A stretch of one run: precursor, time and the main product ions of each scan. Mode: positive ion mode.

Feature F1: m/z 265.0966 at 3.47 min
MZ:
84.956 105.067 117.066 131.044 131.081 133.099 142.014 147.038 147.074 153.047 160.022 162.998 165.048 203.099 208.129 221.112 245.059 265.097
rel. int.:
17 10 11 14 13 15 15 14 13 11 16 10 75 17 11 12 11 100

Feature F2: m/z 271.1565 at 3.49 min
MZ:
83.058 84.042 85.026 97.098 101.068 125.092 129.061 130.045 131.049 147.072
rel. int.:
5 44 6 6 5 7 8 100 5 16

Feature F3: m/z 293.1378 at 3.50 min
MZ:
123.050 124.034 131.079 145.097 151.042 152.027 169.052 217.115 248.116 275.128 276.112 293.137
rel. int.:
5 6 2 2 39 30 39 2 3 2 13 100

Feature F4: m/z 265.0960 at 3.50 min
MZ:
119.083 133.097 135.074 145.060 147.039 147.113 153.049 161.090 165.049 175.109 189.038 189.084 203.100 207.094 227.051 245.061 263.074 265.097
rel. int.:
8 10 9 8 11 11 9 7 40 6 10 6 11 7 24 31 13 100

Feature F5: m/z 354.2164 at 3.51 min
MZ:
85.026 91.052 93.067 105.066 107.083 119.082 131.082 133.097 134.099 135.075 144.097 147.112 157.044 157.096 175.105 193.115 336.207 354.217
rel. int.:
75 19 11 49 9 15 15 100 12 10 28 26 9 10 24 7 23 82

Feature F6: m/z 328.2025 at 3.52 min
MZ:
79.052 81.068 83.048 85.027 91.051 95.083 97.099 107.082 121.097 123.076 125.092 139.108 144.097 149.092 167.101 168.105 269.131 328.203
rel. int.:
15 20 6 39 6 9 16 40 19 16 43 11 33 17 86 7 9 100

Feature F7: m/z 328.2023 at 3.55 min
MZ:
79.052 81.068 85.026 97.098 107.082 121.098 123.077 125.092 139.107 141.123 144.097 149.092 157.044 167.101 168.105 169.117 269.130 328.202
rel. int.:
9 10 59 9 22 16 8 21 15 97 29 15 24 100 8 40 11 79

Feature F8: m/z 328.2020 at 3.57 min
MZ:
79.053 81.068 85.026 97.098 107.082 121.098 123.077 125.092 139.107 141.123 144.097 149.091 157.044 167.101 168.105 169.117 269.129 328.202
rel. int.:
7 8 54 10 18 19 7 20 16 70 27 14 14 100 7 26 9 68

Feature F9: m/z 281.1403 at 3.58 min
MZ:
134.092 135.095 148.107 176.101 197.122 239.132
rel. int.:
100 8 9 18 20 7

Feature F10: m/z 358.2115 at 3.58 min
MZ:
85.026 91.052 107.083 109.098 133.097 135.112 144.098 151.106 157.045 161.091 177.122 179.101 253.136 257.062 273.114 275.072 356.232 358.212
rel. int.:
100 12 14 14 59 23 25 47 10 21 13 16 54 11 10 15 41 73

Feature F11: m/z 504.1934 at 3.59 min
MZ:
153.050 197.075 198.078 287.109 293.129 303.122 333.121
rel. int.:
7 100 11 5 14 10 4

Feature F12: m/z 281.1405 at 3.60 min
MZ:
134.092 135.095 148.107 176.101 197.122 239.131
rel. int.:
100 9 12 18 17 5

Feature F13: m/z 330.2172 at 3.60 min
MZ:
81.068 85.026 107.083 109.097 121.098 123.113 125.092 139.108 141.123 144.097 149.055 149.091 157.045 167.101 169.117 253.135 328.202 330.217
rel. int.:
10 100 12 15 11 10 13 8 69 28 13 10 24 68 25 14 41 51

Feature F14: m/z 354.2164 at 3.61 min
MZ:
85.026 91.051 93.067 105.066 107.081 133.096 135.077 135.112 144.097 147.112 151.106 157.043 157.098 159.112 175.106 177.121 193.116 354.217
rel. int.:
100 23 32 13 26 46 34 42 32 24 18 17 13 16 26 24 16 84

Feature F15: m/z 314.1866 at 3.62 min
MZ:
85.026 86.029 93.067 105.030 107.083 109.062 111.076 123.076 131.081 133.097 135.076 144.097 149.055 150.059 153.086 169.081 312.174 314.187
rel. int.:
100 14 17 46 20 18 66 47 13 13 14 27 83 16 38 17 24 61

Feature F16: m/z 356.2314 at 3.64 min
MZ:
85.026 91.052 93.068 107.082 131.082 133.097 135.076 135.113 144.097 147.111 151.105 159.112 175.105 177.122 253.135 279.150 354.215 356.231
rel. int.:
100 11 18 17 12 49 12 38 37 13 15 14 10 12 46 11 24 62

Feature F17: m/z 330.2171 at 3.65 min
MZ:
81.068 85.027 105.030 107.082 109.097 123.113 133.096 141.123 144.098 149.054 149.091 151.107 157.045 167.101 169.117 253.133 328.203 330.217
rel. int.:
10 100 12 8 24 15 10 30 20 56 6 13 14 6 8 16 12 38

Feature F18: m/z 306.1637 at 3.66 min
MZ:
81.068 105.066 107.082 119.082 121.096 123.113 133.097 138.087 147.112 149.091 157.095 165.121 167.101 175.106 180.096 193.116 229.135 245.157
rel. int.:
14 18 18 27 36 27 14 20 100 27 38 50 34 57 72 42 20 15

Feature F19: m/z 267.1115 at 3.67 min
MZ:
81.066 91.050 105.066 107.083 119.081 121.095 123.076 131.081 133.095 135.077 144.988 145.097 151.070 152.072 175.105 177.086 243.094 267.111
rel. int.:
6 7 12 11 6 5 7 12 9 6 8 12 69 8 6 7 7 100

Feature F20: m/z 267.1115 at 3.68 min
MZ:
84.958 93.067 98.983 105.066 107.082 117.066 119.082 131.083 133.061 133.098 135.075 145.095 151.070 152.071 159.111 162.998 243.101 267.111
rel. int.:
9 6 5 13 6 5 5 12 6 6 8 6 43 5 6 8 6 100

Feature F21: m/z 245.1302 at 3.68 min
MZ:
79.052 81.068 91.051 93.067 105.067 107.082 119.081 121.097 122.101 123.076 131.081 139.107 145.097 149.091 163.107 167.101 170.054 173.090
rel. int.:
15 8 8 26 9 42 8 100 10 13 43 10 16 52 10 44 11 10

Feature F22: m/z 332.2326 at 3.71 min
MZ:
85.026 86.030 97.061 105.030 107.080 123.113 135.112 141.122 144.097 149.055 151.106 153.122 157.043 171.132 253.135 255.150 330.216 332.232
rel. int.:
100 4 5 9 5 8 22 9 18 38 5 18 9 4 7 16 18 39

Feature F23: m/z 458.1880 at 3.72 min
MZ:
141.013 151.070 152.074 247.125 265.135
rel. int.:
8 100 10 22 7

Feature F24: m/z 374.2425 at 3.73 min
MZ:
83.083 85.026 93.067 95.082 97.062 107.082 109.098 111.077 127.108 135.112 136.116 144.097 153.123 154.127 171.133 213.069 297.160 374.243
rel. int.:
4 9 9 6 9 12 11 4 20 61 6 17 41 5 23 4 15 100

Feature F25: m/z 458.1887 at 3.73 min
MZ:
141.014 151.070 152.074 247.125 265.136
rel. int.:
8 100 10 20 5

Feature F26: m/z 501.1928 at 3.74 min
MZ:
151.070 152.074 175.070 247.125 248.128 265.135 323.172
rel. int.:
100 10 4 21 4 10 6

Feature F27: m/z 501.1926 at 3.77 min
MZ:
141.014 151.070 152.074 162.108 203.100 229.114 247.089 247.126 248.128 265.137 267.112 323.173
rel. int.:
4 100 13 5 4 4 4 26 5 10 9 18

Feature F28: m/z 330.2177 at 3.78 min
MZ:
67.054 85.027 109.098 110.102 125.092 127.108 144.098 145.045 149.054 271.146 330.218
rel. int.:
7 11 100 8 5 28 11 4 6 5 42

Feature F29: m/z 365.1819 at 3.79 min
MZ:
84.079 85.084 95.083 123.076 124.079 129.099 130.082 147.109 171.079 180.095 206.148 219.080 221.077 254.151 269.179 317.178 363.168 365.183
rel. int.:
69 4 13 100 10 7 39 30 50 6 9 38 5 30 9 19 6 30

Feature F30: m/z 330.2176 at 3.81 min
MZ:
67.053 85.026 109.098 110.101 127.107 144.097 149.055 271.147 330.218
rel. int.:
7 11 100 8 29 14 4 5 51

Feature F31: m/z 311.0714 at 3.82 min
MZ:
85.026 92.047 108.041 127.046 154.056 155.064 156.006 156.072 157.075 173.053 218.016 230.073 245.096 311.071
rel. int.:
5 20 37 4 12 9 45 100 7 7 9 5 14 23

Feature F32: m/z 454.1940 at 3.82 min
MZ:
86.094 141.013 149.055 151.071 168.132 276.150 277.135 278.167 279.166
rel. int.:
14 7 5 5 4 15 4 100 20

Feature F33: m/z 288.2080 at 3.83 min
MZ:
85.026 86.028 109.098 144.097 171.112 189.121 229.136 288.207
rel. int.:
100 4 4 11 4 4 19 19

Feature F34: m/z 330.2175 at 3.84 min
MZ:
67.054 85.026 109.098 110.101 127.108 144.097 271.145 330.217
rel. int.:
8 7 100 8 28 12 5 40

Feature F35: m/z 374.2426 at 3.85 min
MZ:
85.027 93.069 97.062 107.083 109.098 127.108 133.096 135.112 144.097 147.112 153.122 157.095 171.132 175.107 193.116 297.160 372.226 374.242
rel. int.:
29 12 11 12 30 31 12 55 29 29 40 15 15 24 19 17 30 100

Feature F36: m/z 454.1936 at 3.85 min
MZ:
86.094 141.014 149.055 151.071 276.150 278.167 279.151 279.167
rel. int.:
12 4 5 7 13 100 16 18

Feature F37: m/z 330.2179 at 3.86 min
MZ:
67.054 85.026 109.098 110.101 127.108 144.097 271.146 330.218
rel. int.:
9 7 100 8 30 11 4 39

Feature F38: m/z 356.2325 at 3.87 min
MZ:
85.026 93.068 95.083 105.068 107.082 119.081 133.096 135.113 144.097 149.128 151.108 153.123 177.122 195.132 281.166 297.159 354.219 356.233
rel. int.:
100 12 11 12 12 15 14 37 38 33 26 67 12 22 11 11 11 99

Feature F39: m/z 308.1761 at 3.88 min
MZ:
85.026 92.047 108.041 121.097 144.097 149.092 154.056 155.064 156.006 156.072 157.045 167.102 173.052 218.016 230.072 235.126 245.095 251.120
rel. int.:
55 25 42 7 9 9 14 6 42 100 9 8 10 7 6 7 14 9

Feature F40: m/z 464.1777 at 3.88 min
MZ:
133.097 137.055 147.111 151.071 153.122 175.069 189.158 193.116 203.064 204.066 235.126 235.161 287.116 288.151 289.154 290.163 291.146 464.176
rel. int.:
7 19 9 6 6 6 6 8 100 15 6 9 30 91 21 9 8 8

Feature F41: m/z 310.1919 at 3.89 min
MZ:
79.053 81.068 85.026 92.047 93.067 105.067 107.082 108.041 121.097 131.081 144.097 149.091 154.056 156.007 156.072 157.044 251.120 310.192
rel. int.:
7 10 100 11 6 7 5 17 6 5 15 6 5 15 38 15 8 19

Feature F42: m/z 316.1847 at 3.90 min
MZ:
79.053 91.051 93.067 95.083 105.067 107.082 119.082 131.081 133.097 147.076 149.055 154.117 159.112 161.127 162.107 175.143 185.127 203.135
rel. int.:
24 31 38 26 34 22 59 19 45 19 62 44 27 54 100 23 19 19

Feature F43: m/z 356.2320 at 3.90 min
MZ:
85.027 93.068 119.082 133.095 135.113 144.097 149.128 151.107 153.123 157.097 159.112 161.127 173.090 177.121 193.116 297.159 354.214 356.233
rel. int.:
100 11 17 18 31 35 34 13 50 10 11 12 10 11 32 13 20 73

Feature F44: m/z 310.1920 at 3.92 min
MZ:
79.053 81.068 85.026 86.030 93.067 105.067 121.097 131.081 144.097 149.091 157.045 251.120 310.192
rel. int.:
6 13 100 4 5 8 5 5 14 5 13 6 14

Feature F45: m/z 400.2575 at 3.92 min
MZ:
81.069 85.026 93.067 95.083 97.062 105.066 119.081 121.097 122.100 133.097 135.112 144.097 161.127 162.131 179.137 197.148 221.146 400.258
rel. int.:
5 5 8 8 8 9 9 45 5 16 9 16 78 11 10 20 4 100

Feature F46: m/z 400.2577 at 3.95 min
MZ:
79.052 81.069 85.027 93.068 95.083 97.062 105.066 119.082 121.097 133.097 135.112 144.097 161.127 162.130 179.137 197.148 398.243 400.258
rel. int.:
6 6 7 12 9 8 11 11 49 19 9 20 85 10 12 22 9 100

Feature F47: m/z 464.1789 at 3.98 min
MZ:
137.056 203.064 204.067 288.151 289.154 290.164 464.179
rel. int.:
14 72 8 100 20 5 6

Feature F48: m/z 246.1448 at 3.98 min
MZ:
67.054 79.053 81.068 84.959 91.051 97.063 105.066 107.083 109.061 109.098 116.994 119.082 123.113 131.082 133.097 145.097 151.106 155.081
rel. int.:
13 14 32 9 13 7 31 36 7 100 7 9 10 8 40 9 14 8

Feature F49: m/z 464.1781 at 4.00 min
MZ:
137.056 203.064 204.067 288.151 289.154 290.164 464.179
rel. int.:
13 74 11 100 21 7 5

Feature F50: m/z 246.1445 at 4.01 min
MZ:
67.054 79.049 81.068 91.052 93.066 105.067 107.082 109.059 109.099 119.082 123.113 131.081 133.098 141.070 143.080 147.113 151.108 162.997
rel. int.:
17 6 29 18 10 22 32 9 100 8 15 10 36 9 8 7 14 10

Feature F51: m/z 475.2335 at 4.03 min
MZ:
85.026 109.098 122.023 123.113 130.082 133.097 144.097 151.107 164.032 169.116 175.033 253.136 254.138 256.147 298.194 314.223 315.138 475.234
rel. int.:
51 6 19 8 12 6 19 24 16 16 5 67 13 14 7 6 11 100

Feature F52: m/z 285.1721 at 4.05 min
MZ:
84.042 91.050 95.082 105.067 119.081 121.096 129.062 130.046 131.049 131.081 139.108 145.097 147.072 156.134
rel. int.:
36 5 4 4 5 4 5 100 6 6 13 6 21 4

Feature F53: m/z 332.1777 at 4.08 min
MZ:
81.068 93.068 95.082 105.030 107.081 117.066 121.062 131.081 135.075 149.054 149.128 159.111 173.127 191.137 201.122 209.147 219.130 255.151
rel. int.:
27 21 24 24 20 22 22 30 24 100 41 34 64 36 36 23 48 18

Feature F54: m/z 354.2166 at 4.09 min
MZ:
79.053 85.026 91.052 105.067 107.082 123.041 131.082 133.097 144.098 147.041 151.105 161.054 189.049 190.052 193.117 213.069 274.135 354.217
rel. int.:
9 26 18 43 37 10 9 60 25 10 26 11 100 10 14 17 57 70

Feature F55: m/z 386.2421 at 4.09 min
MZ:
81.069 85.026 95.082 119.081 123.077 133.098 135.112 137.127 144.097 147.112 161.128 179.137 189.121 207.131 209.111 281.167 311.192 386.243
rel. int.:
11 68 12 10 8 11 14 7 14 12 34 19 14 8 8 23 10 100

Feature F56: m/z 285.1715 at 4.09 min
MZ:
79.052 84.042 85.025 95.085 105.066 107.081 117.067 119.083 129.061 130.046 131.081 139.107 145.098 147.072 159.111 171.111 189.122 217.113
rel. int.:
7 35 6 7 9 10 8 11 15 100 8 23 7 28 8 9 10 6

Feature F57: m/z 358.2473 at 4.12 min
MZ:
81.069 85.026 93.067 95.083 109.098 119.081 133.097 135.112 137.128 144.097 161.127 163.071 179.139 215.159 276.102 281.165 356.233 358.248
rel. int.:
7 100 7 24 8 11 11 10 15 24 18 7 6 7 9 9 9 81

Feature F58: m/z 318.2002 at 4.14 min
MZ:
81.068 91.051 93.067 95.083 107.082 109.099 119.081 121.097 131.081 135.075 135.112 145.097 149.091 159.113 161.127 163.143 187.142 205.152
rel. int.:
74 32 79 92 80 38 37 98 47 34 32 45 39 29 48 100 40 52

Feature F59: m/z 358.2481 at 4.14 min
MZ:
81.068 85.027 95.083 121.098 133.097 135.112 137.128 144.098 151.145 161.129 163.070 179.137 195.131 215.157 276.104 281.166 356.233 358.249
rel. int.:
11 100 18 8 9 19 26 26 12 19 11 11 13 8 9 13 16 85

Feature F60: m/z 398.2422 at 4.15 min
MZ:
85.026 95.084 121.098 123.076 131.081 135.078 144.098 149.128 159.113 163.144 173.127 183.111 191.135 201.121 219.131 318.096 396.227 398.242
rel. int.:
40 15 15 13 16 12 23 12 18 17 41 14 12 33 27 14 16 100

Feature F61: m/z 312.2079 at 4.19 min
MZ:
81.068 85.027 86.030 93.067 107.083 109.098 123.113 133.097 144.098 151.107 253.136 310.193 312.208
rel. int.:
6 100 5 5 4 14 6 4 16 6 10 4 17

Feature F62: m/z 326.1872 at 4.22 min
MZ:
85.027 144.098 165.086 166.090 183.096 184.099 267.115 326.188
rel. int.:
53 9 85 8 100 9 17 12

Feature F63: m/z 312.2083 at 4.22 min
MZ:
67.053 81.069 85.027 109.098 123.113 133.098 144.097 149.055 151.107 157.046 253.067 253.136 271.077 289.087 312.208
rel. int.:
6 6 100 37 6 5 17 5 9 5 5 17 10 11 30

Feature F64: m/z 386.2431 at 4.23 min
MZ:
85.027 95.082 107.083 123.076 133.098 135.113 137.128 144.097 145.097 147.112 157.046 161.127 179.138 189.122 207.133 281.167 282.169 386.243
rel. int.:
100 9 6 6 7 13 7 28 7 6 8 42 21 10 6 46 8 96

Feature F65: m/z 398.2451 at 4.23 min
MZ:
85.026 93.067 95.083 99.079 109.098 119.080 131.067 133.097 135.076 135.112 144.097 161.128 173.127 197.148 201.121 219.130 337.095 398.243
rel. int.:
63 21 25 21 16 15 25 23 50 17 25 27 17 52 16 15 15 100

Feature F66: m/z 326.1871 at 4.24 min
MZ:
85.026 144.098 165.086 166.089 183.096 184.100 267.115 326.187
rel. int.:
54 9 82 8 100 9 17 11

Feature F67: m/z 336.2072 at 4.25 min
MZ:
85.027 91.052 105.067 107.082 119.082 133.060 133.097 144.098 147.112 148.116 157.045 175.107 277.135 336.207
rel. int.:
100 10 21 4 12 8 19 15 41 5 13 13 18 39

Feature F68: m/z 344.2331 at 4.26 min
MZ:
67.054 81.068 85.026 95.083 123.113 124.117 141.123 142.127 144.097 285.160 344.234
rel. int.:
5 44 11 5 100 9 52 5 17 7 83

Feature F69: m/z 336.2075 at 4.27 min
MZ:
79.054 85.027 91.052 93.068 105.067 107.083 119.081 129.069 133.061 133.096 144.097 147.112 157.045 157.096 175.106 193.118 277.135 336.207
rel. int.:
4 100 13 4 21 6 14 5 9 28 17 47 10 7 15 4 25 54

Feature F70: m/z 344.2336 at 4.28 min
MZ:
67.054 81.068 85.026 123.113 124.117 141.123 144.098 145.044 285.162 344.233
rel. int.:
8 49 8 100 9 48 19 5 7 71

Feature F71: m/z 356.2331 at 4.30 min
MZ:
79.052 81.068 85.026 93.067 95.083 97.062 107.083 109.098 135.113 136.115 144.098 145.045 153.123 213.069 297.161 356.233
rel. int.:
8 6 9 26 6 13 31 21 100 10 22 4 30 5 5 92

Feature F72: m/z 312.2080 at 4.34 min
MZ:
85.027 109.098 135.113 144.098 149.056 151.107 153.124 171.133 253.135 255.151 312.209
rel. int.:
100 7 13 17 10 6 9 5 5 20 9

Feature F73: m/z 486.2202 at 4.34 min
MZ:
137.055 138.059 141.013 161.055 163.070 177.085 178.090 189.085 191.101 231.133 247.162 248.162 257.146 275.156 276.160 337.244 412.273 413.273
rel. int.:
52 7 28 9 14 100 12 12 7 8 19 7 23 49 9 16 19 9

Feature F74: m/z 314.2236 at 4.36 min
MZ:
81.068 85.027 86.030 109.097 135.113 144.097 149.055 151.107 153.123 169.118 253.135 255.152 312.208 314.225
rel. int.:
5 100 4 7 10 12 6 11 8 5 7 12 7 21

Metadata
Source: Homo sapiens
Acquired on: impact
Preparation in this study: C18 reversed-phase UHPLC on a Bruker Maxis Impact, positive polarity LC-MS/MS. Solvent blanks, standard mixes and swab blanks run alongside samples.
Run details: material: Urine; method: C18 RP-UHPLC, positive mode, Bruker Maxis Impact; clinical group: non-type 1 diabetes
Data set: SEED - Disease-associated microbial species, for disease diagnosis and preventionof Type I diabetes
